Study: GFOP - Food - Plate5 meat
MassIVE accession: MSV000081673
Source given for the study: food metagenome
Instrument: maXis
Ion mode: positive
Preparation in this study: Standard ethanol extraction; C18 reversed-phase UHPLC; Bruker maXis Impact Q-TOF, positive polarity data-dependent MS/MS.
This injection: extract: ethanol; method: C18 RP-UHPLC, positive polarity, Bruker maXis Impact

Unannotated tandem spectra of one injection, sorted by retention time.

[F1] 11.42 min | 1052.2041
m/z	relative abundance %
133.0904	3.0
227.2057	5.1
309.2872	39.8
310.2914	10.6
963.6442	2.2
964.1516	5.9
964.6536	4.2
965.1518	1.9
972.6514	6.9
973.1547	5.6
973.6604	3.5
985.6598	1.9
986.1587	1.6
1016.6787	6.0
1017.1818	5.1
1017.6849	3.2
1048.1907	1.8
1048.6949	1.8
1049.2211	2.9
1049.7244	3.8
1050.2242	2.4
1052.2040	100.0

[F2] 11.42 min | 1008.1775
m/z	relative abundance %
133.0900	2.3
199.1750	1.4
227.2062	11.4
255.2371	1.2
309.2870	31.2
310.2899	7.8
311.2948	1.2
920.1251	1.8
920.6226	2.3
928.6238	1.4
929.1232	1.8
942.1386	1.1
972.6534	2.2
973.1556	1.8
973.6585	1.3
1004.1700	3.9
1004.6832	3.0
1005.1839	4.2
1005.6935	3.6
1006.1907	1.7
1006.6672	1.7
1008.1760	100.0

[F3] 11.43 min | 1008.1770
m/z	relative abundance %
133.0886	2.3
177.1173	1.6
227.2068	10.8
265.2595	1.6
309.2876	35.7
310.2911	8.6
311.2941	1.6
481.2758	1.7
920.1302	1.4
920.6271	1.5
928.6269	1.4
929.1287	1.7
941.6355	1.3
972.6521	2.0
973.1529	1.7
973.6594	1.7
1004.1672	2.2
1004.6716	3.3
1005.1901	4.3
1005.6992	3.4
1006.1989	2.5
1008.1775	100.0

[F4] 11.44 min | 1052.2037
m/z	relative abundance %
133.0908	2.1
227.2082	3.1
309.2872	31.0
310.2898	8.2
525.2976	1.5
964.1482	7.4
964.6516	5.9
965.1528	2.7
972.6553	7.1
973.1541	8.5
973.6611	4.0
974.1583	1.6
985.6600	2.0
986.1649	3.3
986.6692	1.5
1016.6879	4.6
1017.1755	4.4
1017.6804	2.6
1049.2151	3.0
1049.7203	3.6
1050.2230	2.4
1052.2035	100.0

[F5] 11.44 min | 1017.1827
m/z	relative abundance %
133.0888	1.8
183.1790	1.4
199.1738	2.8
227.2065	35.8
228.2100	4.8
255.2382	3.7
283.2722	1.4
309.2874	8.2
310.2894	2.3
937.6302	3.5
938.1321	2.7
938.6351	1.7
941.6343	1.1
985.6631	7.6
986.1657	6.9
986.6662	4.8
987.1656	2.2
1014.1997	4.0
1014.7001	4.9
1015.1988	3.0
1015.6627	7.0
1017.1825	100.0

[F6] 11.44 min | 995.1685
m/z	relative abundance %
133.0895	1.2
177.1176	0.9
199.1747	3.0
227.2066	36.7
228.2103	5.6
255.2380	3.2
283.2729	1.0
309.2871	6.0
310.2917	2.1
707.4807	1.0
915.6188	4.2
916.1174	3.1
916.6294	1.6
963.6472	4.7
964.1517	5.4
964.6563	2.7
965.1437	1.2
992.1907	3.8
992.6885	5.8
993.1925	3.3
993.6514	7.0
995.1689	100.0

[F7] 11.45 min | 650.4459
m/z	relative abundance %
227.2056	8.3
252.2777	12.3
264.2749	100.0
265.2788	22.4
266.2881	2.2
282.2886	20.5
283.2859	6.3
309.2891	2.1
311.3023	8.4
312.3055	3.3
368.3990	2.7
614.6343	3.8
615.6378	2.7
632.6492	13.2
633.6518	5.5
647.4409	10.5
647.7753	7.8
648.1239	65.3
648.3713	2.5
648.4566	64.7
648.7938	35.3
650.4460	100.0

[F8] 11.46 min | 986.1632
m/z	relative abundance %
133.0886	2.5
199.1742	1.1
227.2061	8.4
228.2091	1.1
255.2385	1.0
265.2599	1.3
309.2868	29.5
310.2910	7.1
481.2782	1.4
525.3014	1.1
569.3262	1.0
898.1069	1.2
906.6080	1.0
950.6354	1.5
951.1362	1.6
951.6477	1.3
982.1602	2.1
982.6633	2.4
983.1752	2.6
983.6878	2.9
984.1867	1.9
986.1627	100.0

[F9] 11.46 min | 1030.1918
m/z	relative abundance %
133.0890	2.8
227.2072	3.3
309.2874	35.2
310.2911	7.7
569.3282	1.4
941.6331	1.4
942.1353	4.9
942.6366	4.7
943.1428	2.3
950.6409	4.8
951.1402	4.9
951.6431	2.7
963.6494	1.8
964.1529	2.6
964.6525	1.5
994.6655	4.1
995.1680	4.5
995.6666	2.8
1027.2087	2.6
1027.7102	3.5
1028.2091	2.4
1030.1908	100.0

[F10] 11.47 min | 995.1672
m/z	relative abundance %
133.0901	1.7
183.1790	1.4
199.1720	2.7
227.2064	32.4
228.2092	5.7
255.2390	4.0
283.2716	2.0
309.2876	9.0
310.2931	2.1
707.4733	0.9
915.6212	3.0
916.1198	2.7
919.6156	1.0
963.6470	7.4
964.1509	8.3
964.6533	5.3
965.1564	1.5
992.1914	3.0
992.6896	5.1
993.1850	2.8
993.6503	8.0
995.1678	100.0

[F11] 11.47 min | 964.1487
m/z	relative abundance %
89.0633	0.7
133.0889	1.7
177.1169	1.2
227.2066	7.9
228.2110	1.0
265.2603	1.5
309.2872	29.6
310.2903	6.8
311.2958	1.1
349.1925	0.9
481.2777	1.0
525.3000	0.8
876.5961	1.0
928.6247	1.2
929.1276	0.9
953.1575	0.9
960.1554	6.3
960.6653	8.0
961.1738	6.2
961.6789	5.3
962.1829	2.5
964.1487	100.0

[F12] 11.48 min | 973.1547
m/z	relative abundance %
133.0890	1.1
183.1792	1.8
199.1750	2.4
227.2069	34.6
228.2105	4.8
255.2389	2.7
283.2724	1.8
309.2873	6.9
310.2910	1.6
663.4465	1.1
893.6060	2.5
894.1056	2.0
894.6001	1.0
941.6318	5.7
942.1376	6.7
942.6407	3.8
943.1463	1.2
970.1743	3.7
970.6718	4.0
971.1785	2.5
971.6342	7.2
973.1548	100.0

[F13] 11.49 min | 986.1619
m/z	relative abundance %
89.0626	0.9
133.0904	1.8
177.1160	1.0
227.2069	4.8
265.2610	1.2
309.2874	32.6
310.2902	6.2
481.2751	1.0
525.3002	1.1
898.1061	1.3
898.6093	1.0
906.6161	1.0
919.6214	0.9
920.1219	0.9
950.6379	2.9
951.1383	2.3
951.6411	1.6
982.6591	1.6
983.1768	2.1
983.6877	2.8
984.1806	2.1
986.1630	100.0

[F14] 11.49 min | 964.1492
m/z	relative abundance %
133.0888	1.3
227.2070	6.7
228.2099	1.1
265.2599	1.2
309.2869	27.8
310.2897	6.5
311.2939	1.1
393.2210	0.7
437.2477	0.9
481.2744	0.8
525.3051	0.9
745.5275	0.7
897.6108	0.8
928.6270	1.4
929.1258	1.2
929.6364	0.7
960.1573	4.4
960.6742	5.5
961.1727	5.4
961.6790	3.3
962.1711	1.9
964.1486	100.0

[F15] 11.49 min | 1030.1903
m/z	relative abundance %
133.0903	2.0
227.2070	1.9
309.2870	34.3
310.2907	7.8
941.6337	3.1
942.1355	10.5
942.6378	10.0
943.1437	4.3
943.6407	1.8
950.6392	11.5
951.1434	9.5
951.6429	5.9
963.6489	5.3
964.1537	4.7
964.6510	2.7
994.6675	3.8
995.1678	4.6
995.6732	2.6
1027.2144	2.6
1027.7147	3.5
1028.2144	1.8
1030.1896	100.0

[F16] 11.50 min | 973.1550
m/z	relative abundance %
133.0889	1.4
171.1429	1.0
183.1797	1.5
199.1748	2.8
227.2061	31.5
228.2094	5.8
255.2386	3.8
283.2696	1.0
309.2867	7.0
310.2918	1.5
663.4459	1.0
893.6025	1.9
894.1080	2.0
941.6351	8.6
942.1346	9.2
942.6362	4.8
943.1474	1.3
970.1711	2.8
970.6721	3.3
971.1562	1.6
971.6370	6.4
973.1542	100.0

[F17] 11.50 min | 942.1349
m/z	relative abundance %
133.0893	1.3
199.1778	0.6
227.2066	6.7
228.2099	0.7
255.2358	0.6
265.2588	1.2
309.2861	28.6
310.2898	5.4
311.2975	0.7
353.3131	0.6
393.2195	0.7
481.2721	0.7
525.3027	0.7
613.4421	0.6
906.6097	1.1
907.1146	0.7
938.1359	2.1
938.6313	1.3
939.1520	1.9
939.6522	2.1
940.1577	1.2
942.1354	100.0

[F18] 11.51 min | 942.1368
m/z	relative abundance %
133.0890	1.3
177.1182	0.7
199.1740	0.8
227.2065	7.8
228.2128	1.0
255.2365	0.7
265.2597	1.1
309.2870	26.8
310.2905	6.0
311.2941	1.2
437.2502	0.8
481.2760	0.8
525.3044	0.7
906.6171	1.4
907.1180	1.0
931.1414	0.7
938.1319	1.6
938.6386	1.3
939.1436	1.3
939.6644	1.5
940.1659	1.2
942.1354	100.0

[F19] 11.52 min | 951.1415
m/z	relative abundance %
133.0888	1.3
199.1753	2.2
227.2066	32.2
228.2117	5.3
255.2378	3.4
309.2870	6.4
310.2875	1.4
663.4460	1.1
707.4757	1.0
782.5873	2.0
871.5892	1.9
872.0842	1.4
872.5965	1.0
919.6214	8.7
920.1210	8.0
920.6295	4.7
921.1250	1.3
948.1611	2.0
948.6512	2.2
949.1633	2.2
949.6180	5.1
951.1420	100.0

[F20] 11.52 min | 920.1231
m/z	relative abundance %
89.0635	0.7
133.0905	1.6
177.1137	0.7
227.2068	6.2
228.2094	0.8
265.2595	1.5
309.2865	26.5
310.2916	6.9
311.2895	0.8
393.2203	0.6
525.3109	0.7
782.5980	0.9
850.0731	0.6
884.5958	0.7
885.6055	0.6
916.1231	1.9
916.6253	2.3
917.1304	1.5
917.6371	2.0
918.1284	0.7
918.6141	0.7
920.1226	100.0

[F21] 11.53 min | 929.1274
m/z	relative abundance %
183.1794	1.5
184.0790	1.1
199.1741	2.8
227.2071	30.8
228.2106	4.5
255.2380	2.8
309.2867	6.9
310.2909	2.1
707.4732	1.0
849.5699	1.8
850.0775	1.9
850.5840	1.1
897.6064	7.5
898.1102	8.0
898.6083	3.0
899.1096	1.2
926.1478	2.3
926.6451	3.6
927.1108	1.5
927.1520	1.7
927.6125	6.0
929.1279	100.0

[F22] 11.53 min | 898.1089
m/z	relative abundance %
133.0917	1.3
177.1200	0.7
227.2062	5.3
265.2603	1.6
287.1579	0.6
305.1678	0.6
309.2871	26.0
310.2902	6.0
311.2965	0.8
335.3063	0.6
353.3149	0.6
393.2106	0.6
437.2444	1.4
569.4149	1.0
828.0651	0.7
862.5864	0.6
894.1097	3.2
894.6063	4.9
895.1141	2.5
895.6138	1.4
896.1468	0.9
898.1074	100.0

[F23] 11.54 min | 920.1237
m/z	relative abundance %
133.0896	1.5
177.1165	1.0
199.1747	0.7
227.2057	8.5
228.2098	0.9
265.2580	1.1
309.2872	25.9
310.2915	6.3
311.2931	0.7
393.2206	0.8
437.2464	0.9
481.2764	0.7
525.3047	0.8
745.5253	0.6
854.0773	0.7
885.1031	0.7
916.1221	1.6
916.6204	1.7
917.1175	1.1
917.6404	1.6
918.1385	1.2
920.1214	100.0

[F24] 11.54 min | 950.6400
m/z	relative abundance %
133.0884	1.0
171.1449	1.0
183.1767	1.3
199.1731	3.0
200.1781	1.0
227.2065	34.9
228.2099	4.4
255.2403	4.3
256.2418	1.1
283.2726	1.7
309.2855	5.8
310.2904	0.9
782.5895	1.6
871.5895	1.0
898.1034	0.9
919.6219	11.8
920.1198	9.6
920.6225	4.6
921.1186	1.9
948.1628	2.6
948.6636	2.8
950.6400	100.0

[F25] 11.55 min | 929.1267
m/z	relative abundance %
133.0884	0.7
183.1765	1.2
184.0771	0.7
199.1762	2.0
227.2072	31.2
228.2112	5.2
255.2382	2.8
283.2703	1.5
309.2880	5.8
310.2906	0.7
487.3384	0.9
849.5786	1.7
850.0782	1.1
897.6090	8.0
898.1085	7.8
898.6119	4.6
899.1094	1.1
926.1503	1.5
926.6462	2.6
927.1456	2.0
927.6109	4.5
929.1270	100.0

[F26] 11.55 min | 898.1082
m/z	relative abundance %
97.1060	0.7
121.1045	0.7
133.0892	1.2
227.2063	5.5
228.2115	0.8
255.2416	0.8
261.1402	0.7
265.2607	1.6
309.2871	25.1
310.2897	6.3
311.2918	0.8
437.2444	0.6
481.2745	0.9
701.5007	0.6
827.5688	0.6
887.1116	0.6
894.1102	1.4
894.6063	1.6
895.1157	1.2
895.6229	1.3
896.1373	0.7
898.1094	100.0

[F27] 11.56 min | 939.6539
m/z	relative abundance %
133.0903	5.7
227.2070	6.7
265.2575	5.4
309.2873	100.0
310.2910	22.4
437.2478	4.0
481.2751	4.3
525.2993	3.8
569.4200	3.8
853.5810	9.0
854.0773	14.0
854.5847	5.3
855.0887	4.0
876.0950	4.1
906.6160	12.0
907.1150	13.3
907.6094	6.1
936.6143	10.1
937.1157	13.4
937.6202	8.8
938.1309	5.5
939.6563	6.9

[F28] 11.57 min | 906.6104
m/z	relative abundance %
89.0636	0.7
171.1424	0.7
183.1796	1.7
199.1739	2.5
227.2065	34.2
228.2110	5.2
255.2407	3.3
283.2685	0.8
309.2868	4.4
310.2901	1.2
575.4020	0.7
619.4152	0.9
827.5675	1.5
828.0670	1.3
875.5920	7.6
876.0959	7.4
876.6023	3.2
877.0930	1.8
903.6265	0.8
904.1368	3.7
904.6295	2.5
906.6116	100.0

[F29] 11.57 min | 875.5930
m/z	relative abundance %
121.1014	0.6
133.0883	0.6
135.1201	0.9
227.2069	2.1
265.2590	1.8
305.9951	0.8
309.2868	26.2
310.2909	5.7
311.2923	1.0
349.1934	0.8
437.2485	0.6
437.3377	0.6
481.2691	0.6
701.4966	0.6
808.5967	0.9
864.6011	0.7
871.5837	1.5
872.0955	3.8
872.5952	3.6
873.1091	3.9
873.6085	1.5
875.5928	100.0

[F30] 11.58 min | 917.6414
m/z	relative abundance %
89.0628	2.8
133.0897	5.1
177.1165	3.9
227.2065	12.0
265.2617	6.2
309.2873	100.0
310.2910	17.5
437.2446	2.6
481.2685	2.8
525.3057	2.9
831.5610	5.9
832.0660	5.4
832.5689	4.1
854.0797	2.8
884.6062	7.7
885.1025	8.6
885.6004	5.5
914.6047	8.6
915.1039	8.4
915.6029	7.9
916.1066	5.6
917.6376	5.7

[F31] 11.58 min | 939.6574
m/z	relative abundance %
133.0902	5.7
227.2072	7.3
265.2566	5.1
309.2870	100.0
310.2909	18.0
437.2437	3.4
481.2789	3.4
613.4464	4.3
853.5814	26.9
854.0786	24.9
854.5825	16.0
855.0825	6.9
875.5920	6.2
876.0912	7.3
906.6119	22.9
907.1107	25.1
907.6176	13.3
908.1161	7.4
936.6077	9.8
937.1161	13.5
937.6144	9.9
938.1197	6.1

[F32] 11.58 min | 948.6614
m/z	relative abundance %
171.1418	11.7
183.1779	4.7
199.1738	12.4
227.2059	100.0
228.2087	17.0
255.2387	18.8
256.2439	4.7
283.2703	10.0
309.2860	14.6
780.5707	5.7
782.5898	12.4
854.0857	5.4
862.5834	11.8
863.0856	12.9
863.5858	8.7
864.0884	6.1
884.6056	6.8
919.6179	29.8
920.1202	32.8
920.6177	17.1
921.1276	7.7
948.6602	13.6

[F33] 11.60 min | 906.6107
m/z	relative abundance %
89.0633	0.7
133.0896	0.7
183.1792	1.8
199.1753	4.2
227.2065	30.5
228.2110	5.0
229.2103	0.6
255.2387	3.0
283.2716	0.7
309.2862	2.8
310.2925	0.6
531.3675	0.6
663.4409	0.6
827.5472	0.8
875.5942	7.5
876.0951	6.9
876.5941	3.6
877.0993	1.0
904.1351	2.2
904.6300	2.3
905.0953	1.5
906.6122	100.0

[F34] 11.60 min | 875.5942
m/z	relative abundance %
133.0901	1.0
199.1780	0.5
227.2069	5.4
228.2112	0.7
247.2485	0.8
265.2616	2.1
266.2635	0.7
309.2868	24.5
310.2897	6.7
311.2899	0.7
437.2454	0.6
481.2764	0.7
793.5636	0.9
808.6051	0.9
826.5457	0.6
840.5763	1.0
872.0932	2.0
872.5914	1.5
873.1078	1.2
873.4995	0.5
873.5880	1.2
875.5930	100.0

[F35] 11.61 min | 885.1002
m/z	relative abundance %
133.0903	0.7
183.1814	2.3
199.1723	1.9
227.2064	26.3
228.2094	4.7
255.2379	2.2
283.2726	0.9
305.9847	1.7
306.9926	0.6
309.2862	3.6
853.5828	6.7
854.0860	6.1
854.5847	2.1
855.0815	1.6
881.5692	0.7
882.1175	1.1
882.5176	1.3
882.6254	1.3
883.0986	1.1
883.5272	1.2
883.5820	3.3
885.1004	100.0

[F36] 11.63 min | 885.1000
m/z	relative abundance %
171.1441	0.8
183.1789	1.5
199.1765	1.5
227.2063	25.9
228.2090	4.4
255.2384	2.9
283.2650	0.8
305.9893	1.7
309.2838	2.3
310.2918	0.8
826.5347	0.7
853.5840	7.1
854.0855	6.2
854.5863	2.5
882.1130	1.4
882.5092	1.1
882.5687	1.4
882.6241	2.1
883.0963	1.4
883.5217	1.1
883.5773	3.3
885.1000	100.0

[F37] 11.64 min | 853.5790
m/z	relative abundance %
133.0918	0.9
146.9861	1.3
177.1224	0.9
227.2072	5.0
265.2596	2.5
309.2866	22.7
310.2899	4.4
311.2923	0.9
481.3657	0.9
599.5237	0.9
723.5091	1.1
771.5567	1.3
782.5828	4.4
783.5950	2.7
784.5960	1.4
796.8520	1.1
797.1886	2.1
797.5217	1.7
818.5579	1.1
850.0732	1.6
851.5616	1.6
853.5797	100.0

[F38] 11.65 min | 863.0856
m/z	relative abundance %
183.1806	2.2
199.1741	2.6
227.2064	28.3
228.2104	5.2
255.2377	3.0
283.2687	1.0
309.2883	3.3
575.3953	0.8
733.5352	0.8
792.5995	1.0
811.5184	1.1
811.8766	1.2
831.5670	6.7
832.0670	5.6
832.5729	2.4
833.0622	1.1
860.1020	1.2
860.5812	2.0
861.0760	1.1
861.1254	1.1
861.5722	3.6
863.0870	100.0

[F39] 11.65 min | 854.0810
m/z	relative abundance %
146.9859	2.7
227.2078	8.9
255.2352	1.7
265.2592	1.9
309.2451	1.4
309.2863	19.9
310.2912	6.3
393.2248	1.2
481.2810	1.1
577.5302	1.0
599.5143	1.1
723.5168	1.8
782.5910	2.3
783.5951	2.1
796.8546	2.3
797.1915	1.8
797.5274	1.5
818.5522	1.1
819.5543	1.0
851.5548	2.2
852.5690	1.0
854.0810	100.0

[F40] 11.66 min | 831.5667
m/z	relative abundance %
133.0906	1.7
135.1208	1.1
227.2052	4.0
265.2633	1.3
309.2859	18.9
310.2898	5.4
349.1926	1.1
750.0411	1.3
750.5479	1.1
782.1633	1.0
782.5150	1.3
782.8499	0.9
796.5435	0.9
811.8539	1.6
827.5549	1.5
828.0639	2.6
828.5350	0.9
829.0682	1.1
829.5532	1.5
830.0519	1.0
831.5661	100.0

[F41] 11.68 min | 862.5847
m/z	relative abundance %
133.0871	0.9
183.1821	1.5
199.1758	3.0
227.2072	19.8
228.2112	3.3
255.2371	2.1
256.2390	1.0
283.2715	1.6
309.2892	1.6
733.5373	0.6
735.5551	0.7
782.5083	0.7
811.5351	1.0
811.8553	0.9
831.5634	5.2
832.0666	4.2
832.5651	3.0
833.0602	0.9
841.8861	0.7
860.1170	1.7
860.5773	1.4
862.5835	100.0

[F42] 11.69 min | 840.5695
m/z	relative abundance %
95.0899	1.3
199.1724	2.6
227.2067	22.8
228.2092	2.2
255.2371	1.5
309.2862	2.3
782.1795	2.4
782.5140	3.0
782.5893	2.5
782.8526	1.5
783.1874	2.5
783.6000	1.1
797.5212	1.5
809.5556	4.0
810.0516	2.6
810.5580	1.4
811.0640	1.4
838.0551	1.1
838.2440	0.9
838.5511	2.0
838.5903	3.0
840.5723	100.0

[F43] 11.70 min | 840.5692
m/z	relative abundance %
183.1798	2.6
184.0808	1.2
199.1723	1.9
227.2066	22.8
228.2103	4.2
255.2392	3.9
283.2699	1.1
309.2893	2.2
619.4356	1.3
782.1863	1.0
782.5074	1.9
782.5822	1.8
782.8502	1.7
783.1928	2.0
783.5833	1.2
809.5491	6.5
810.0558	2.9
810.5524	2.1
838.5847	2.3
838.9316	1.0
839.0609	1.4
840.5710	100.0

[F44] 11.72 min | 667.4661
m/z	relative abundance %
283.2702	18.8
284.2713	4.2
309.2861	6.4
311.3021	25.2
312.3065	4.5
389.2663	2.7
423.2823	2.8
438.3004	3.5
452.2962	3.3
475.3044	2.8
481.3177	2.7
496.3463	2.4
505.3512	2.9
510.3398	2.2
510.5670	2.4
621.4373	2.9
651.7778	3.2
665.4783	3.7
667.4652	100.0

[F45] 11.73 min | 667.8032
m/z	relative abundance %
87.0473	2.7
117.0960	3.4
283.2698	29.7
284.2712	5.8
309.2860	5.4
311.3011	26.7
312.3090	7.5
331.2088	2.7
389.2598	3.0
394.2528	2.1
409.2772	4.1
423.2724	2.3
447.2994	3.0
467.3144	2.3
505.3515	3.3
525.3684	2.5
621.4405	2.1
644.7683	2.2
649.4184	2.2
651.7850	2.2
652.1404	2.4
667.8048	100.0

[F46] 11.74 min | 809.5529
m/z	relative abundance %
146.9854	34.0
184.0802	13.4
227.2069	12.0
309.2864	24.5
310.2913	5.9
437.2476	3.7
467.2664	3.9
603.5530	9.4
625.4847	5.3
625.5293	17.9
626.5359	6.4
627.5330	4.7
749.5292	17.0
750.5325	11.6
751.5519	13.1
752.5475	4.5
753.1551	4.0
809.5504	100.0

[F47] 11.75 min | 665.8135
m/z	relative abundance %
136.0648	12.6
283.2701	90.9
284.2750	19.3
309.2857	12.1
311.2998	100.0
312.3043	19.5
438.3012	11.5
447.3043	21.9
496.8441	17.5
563.3879	16.7
651.7841	18.1
661.9827	10.9
662.4852	43.4
662.9948	25.3
663.4581	23.6

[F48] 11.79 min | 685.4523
m/z	relative abundance %
496.2776	0.6
609.4125	0.6
682.1424	0.8
683.4979	4.7
685.4525	100.0

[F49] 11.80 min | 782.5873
m/z	relative abundance %
86.0995	9.4
124.0887	18.6
146.9854	100.0
184.0777	66.7
551.3472	7.4
575.5178	9.0
577.5319	31.2
578.5350	13.3
597.4976	15.3
599.5164	47.3
600.5200	15.9
663.4749	7.7
721.4920	22.9
722.4996	15.5
723.5120	62.6
724.5099	20.2
779.0632	18.4
779.5598	25.4
779.8712	8.5
780.0613	7.7
780.5684	30.6
782.5855	87.0

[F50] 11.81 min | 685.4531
m/z	relative abundance %
665.4721	0.6
683.5028	0.5
685.4523	100.0

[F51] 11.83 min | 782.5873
m/z	relative abundance %
124.0910	16.3
146.9850	81.0
184.0778	66.0
575.5168	9.0
576.5255	6.2
577.5306	25.4
578.5407	11.8
597.5022	22.6
598.5064	7.5
599.5145	43.0
600.5212	21.0
721.4955	25.0
723.5079	47.1
724.5138	26.6
778.5618	8.9
779.0605	20.4
779.5515	29.0
779.8759	14.5
780.0653	10.6
780.2113	6.0
780.5689	30.0
782.5865	100.0

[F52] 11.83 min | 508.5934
m/z	relative abundance %
506.5734	3.3
508.5946	100.0

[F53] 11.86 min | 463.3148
m/z	relative abundance %
115.9669	6.5
214.2552	6.0
242.2891	9.4
270.3218	8.0
463.3154	100.0

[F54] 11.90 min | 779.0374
m/z	relative abundance %
86.0997	3.5
146.9855	52.7
164.9964	4.6
184.0781	9.4
309.2847	32.6
310.2894	5.2
575.5178	8.8
577.5339	15.1
578.5312	3.9
597.4988	12.8
598.5052	7.8
599.5146	20.5
600.5102	4.8
719.5133	4.1
721.4924	15.4
722.4933	7.1
723.5120	29.9
724.5188	8.4
775.5283	8.4
776.0463	7.4
776.5631	7.1
779.0341	100.0

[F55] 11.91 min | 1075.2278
m/z	relative abundance %
227.2085	20.3
228.2124	3.8
255.2374	14.9
419.2454	3.1
987.6572	3.9
1008.6668	2.7
1072.7383	4.2
1073.2428	4.0
1073.7220	5.1
1075.2206	100.0

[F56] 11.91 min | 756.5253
m/z	relative abundance %
86.1011	1.6
125.0027	1.0
184.0775	100.0
185.0808	5.1
309.2865	4.5
363.2957	1.6
753.0144	1.4
753.4920	3.2
753.8378	4.2
754.0302	1.6
754.1696	1.6
754.5397	2.3
756.5270	18.9

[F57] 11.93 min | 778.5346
m/z	relative abundance %
146.9846	36.7
184.0789	8.6
309.2848	28.8
310.2917	6.9
575.5222	4.0
576.5239	2.7
577.5388	10.3
597.4976	12.0
598.5042	2.3
599.5147	12.1
600.5176	6.5
719.5130	3.8
721.4930	11.5
722.4968	4.7
723.5070	14.6
724.5123	4.1
775.0301	7.4
775.4752	2.3
775.5338	6.6
776.0576	4.4
776.5584	6.3
778.5312	100.0

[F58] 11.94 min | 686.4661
m/z	relative abundance %
157.1250	2.4
255.2302	3.3
311.3020	3.4
423.2761	3.5
423.7773	2.5
452.8020	2.1
475.2878	3.0
510.8409	2.2
533.3441	2.8
591.3877	2.1
670.8024	5.1
671.1354	2.3
671.4868	3.4
683.4434	5.8
686.4694	100.0

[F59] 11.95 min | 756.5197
m/z	relative abundance %
146.9896	1.1
184.0775	100.0
185.0826	3.9
309.2852	32.7
310.2888	6.7
363.2972	1.6
496.3545	1.1
753.5032	2.3
753.8320	1.8
754.1627	1.3
754.5115	2.0
756.5173	97.2

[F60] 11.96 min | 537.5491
m/z	relative abundance %
135.0097	1.5
254.2546	2.8
281.3026	16.9
282.2863	100.0
283.2891	20.9
284.2928	2.7
299.3115	23.6
300.3171	4.6
310.3176	2.0
534.6097	1.2
535.3313	1.3
537.5464	4.6

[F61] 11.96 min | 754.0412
m/z	relative abundance %
86.1004	5.6
95.0910	3.8
164.0112	3.7
184.0773	100.0
309.2859	74.8
310.2885	21.6
363.2936	3.7
364.2697	3.6
389.3095	5.1
709.5310	4.1
750.1783	3.1
750.5127	11.0
750.8622	12.9
751.2042	6.5
751.4947	9.8
751.8376	5.0
752.1852	4.5
752.5146	13.2

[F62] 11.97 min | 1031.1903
m/z	relative abundance %
133.0844	2.3
183.1755	1.8
199.1750	1.9
227.2063	22.0
228.2084	3.3
255.2368	10.1
283.2629	1.7
1028.2168	4.4
1028.7096	4.5
1029.1918	2.5
1031.1956	100.0

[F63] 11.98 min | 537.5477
m/z	relative abundance %
254.2505	1.2
281.3031	13.2
282.2857	100.0
283.2890	16.4
284.2953	1.9
299.3122	23.8
300.3124	6.4
310.3142	1.2
535.3354	1.5
535.5716	1.1
537.5491	3.0
